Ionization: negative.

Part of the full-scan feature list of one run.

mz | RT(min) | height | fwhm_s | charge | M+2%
100.935 | 6.82 | 2.2e1 | 12 | - | -
134.992 | 6.82 | 1.9e1 | 8 | - | -
446.141 | 6.82 | 1.2e1 | 4 | - | -
118.994 | 6.82 | 8.1e0 | 2 | - | -
206.978 | 6.83 | 3.0e1 | 6 | - | -
174.879 | 6.85 | 1.6e1 | 4 | - | -
137.013 | 6.86 | 4.7e1 | 26 | - | -
144.926 | 6.86 | 2.0e1 | 7 | - | -
125.930 | 6.86 | 7.1e0 | 3 | - | -
745.274 | 6.86 | 5.9e0 | 6 | - | -
479.251 | 6.88 | 1.2e1 | 4 | - | -
112.985 | 6.88 | 7.1e0 | 4 | - | -
118.993 | 6.89 | 1.0e1 | 4 | - | -
125.934 | 6.90 | 8.1e0 | 4 | - | -
146.946 | 6.91 | 2.2e1 | 7 | - | -
190.931 | 6.91 | 1.4e1 | 4 | - | -
217.866 | 6.91 | 1.0e1 | 6 | - | -
491.099 | 6.91 | 5.6e0 | 4 | - | -
441.216 | 6.92 | 1.5e1 | 7 | - | -
101.943 | 6.92 | 9.3e0 | 7 | - | -
178.983 | 6.93 | 1.3e1 | 4 | - | -
262.860 | 6.93 | 1.0e1 | 2 | - | -
162.982 | 6.94 | 1.2e1 | 4 | - | -
112.987 | 6.94 | 1.1e1 | 10 | - | -
145.932 | 6.95 | 1.8e1 | 7 | - | -
535.288 | 6.97 | 1.6e1 | 4 | - | -
603.344 | 6.97 | 1.4e1 | 6 | - | -
103.922 | 6.99 | 1.6e1 | 19 | - | -
136.902 | 6.99 | 6.1e0 | 9 | - | -
115.922 | 6.99 | 3.2e1 | 4 | - | -
101.940 | 6.99 | 1.1e1 | 8 | - | -
162.990 | 7.01 | 1.7e1 | 3 | - | -
183.016 | 7.03 | 1.8e1 | 4 | - | -
160.908 | 7.04 | 7.1e0 | 3 | - | -
605.342 | 7.04 | 7.1e0 | 6 | - | -
174.883 | 7.04 | 1.5e1 | 8 | - | -
134.900 | 7.05 | 8.1e0 | 5 | - | -
102.951 | 7.07 | 3.1e1 | 12 | - | -
206.979 | 7.07 | 2.6e1 | 5 | - | -
587.349 | 7.07 | 6.1e0 | 5 | - | -
100.936 | 7.08 | 2.9e1 | 10 | - | -
125.935 | 7.08 | 1.1e1 | 5 | - | -
162.983 | 7.09 | 1.7e1 | 5 | - | -
165.911 | 7.10 | 6.1e0 | 3 | - | -
112.990 | 7.12 | 1.0e1 | 8 | - | -
118.929 | 7.12 | 9.1e0 | 9 | - | -
187.850 | 7.14 | 1.0e1 | 6 | - | -
101.940 | 7.16 | 1.1e1 | 7 | - | -
125.878 | 7.16 | 1.0e1 | 14 | - | -
114.937 | 7.19 | 1.4e1 | 3 | - | -
188.862 | 7.19 | 8.5e0 | 4 | - | -
173.935 | 7.19 | 6.1e0 | 4 | - | -
145.935 | 7.21 | 2.2e1 | 14 | - | -
100.933 | 7.22 | 2.5e1 | 5 | - | -
146.940 | 7.22 | 2.0e1 | 11 | - | -
114.943 | 7.22 | 1.0e1 | 3 | - | -
173.876 | 7.23 | 2.1e1 | 6 | - | -
125.932 | 7.23 | 1.2e1 | 8 | - | -
161.902 | 7.24 | 5.1e0 | 6 | - | -
172.872 | 7.25 | 8.1e0 | 8 | - | -
100.933 | 7.29 | 2.4e1 | 6 | - | -
218.872 | 7.29 | 1.2e1 | 5 | - | -
125.933 | 7.30 | 1.3e1 | 7 | - | -
146.941 | 7.32 | 2.3e1 | 11 | - | -
144.926 | 7.32 | 2.1e1 | 10 | - | -
217.855 | 7.32 | 1.0e1 | 4 | - | -
190.929 | 7.33 | 1.3e1 | 4 | - | -
242.183 | 7.34 | 3.5e1 | 7 | - | -
206.977 | 7.34 | 3.0e1 | 10 | - | -
178.982 | 7.34 | 1.6e1 | 5 | - | -
172.868 | 7.34 | 8.1e0 | 9 | - | -
273.801 | 7.34 | 6.4e0 | 2 | - | -
117.932 | 7.35 | 2.2e1 | 17 | - | -
476.106 | 7.35 | 1.3e1 | 5 | - | -
242.179 | 7.37 | 4.4e1 | 10 | - | -
173.875 | 7.37 | 1.6e1 | 6 | - | -
118.994 | 7.37 | 7.1e0 | 4 | - | -
134.990 | 7.37 | 1.6e1 | 15 | - | -
183.017 | 7.38 | 1.2e1 | 3 | - | -
103.922 | 7.39 | 2.4e1 | 10 | - | -
174.880 | 7.39 | 1.8e1 | 6 | - | -
187.860 | 7.39 | 9.1e0 | 6 | - | -
100.938 | 7.40 | 2.2e1 | 5 | - | -
127.932 | 7.40 | 8.0e0 | 3 | - | -
190.928 | 7.41 | 1.4e1 | 3 | - | -
144.930 | 7.42 | 2.3e1 | 3 | - | -
162.987 | 7.42 | 2.0e1 | 14 | - | -
118.998 | 7.42 | 1.1e1 | 12 | - | -
171.932 | 7.44 | 9.0e0 | 7 | - | -
112.987 | 7.44 | 8.1e0 | 4 | - | -
125.933 | 7.45 | 1.1e1 | 4 | - | -
183.018 | 7.47 | 1.4e1 | 3 | - | -
134.898 | 7.48 | 9.1e0 | 5 | - | -
134.990 | 7.48 | 9.1e0 | 3 | - | -
262.853 | 7.49 | 9.9e0 | 5 | - | -
199.874 | 7.49 | 7.6e0 | 4 | - | -
127.933 | 7.51 | 8.1e0 | 3 | - | -
173.874 | 7.52 | 1.9e1 | 4 | - | -
218.871 | 7.53 | 1.5e1 | 9 | - | -
174.877 | 7.53 | 1.3e1 | 6 | - | -
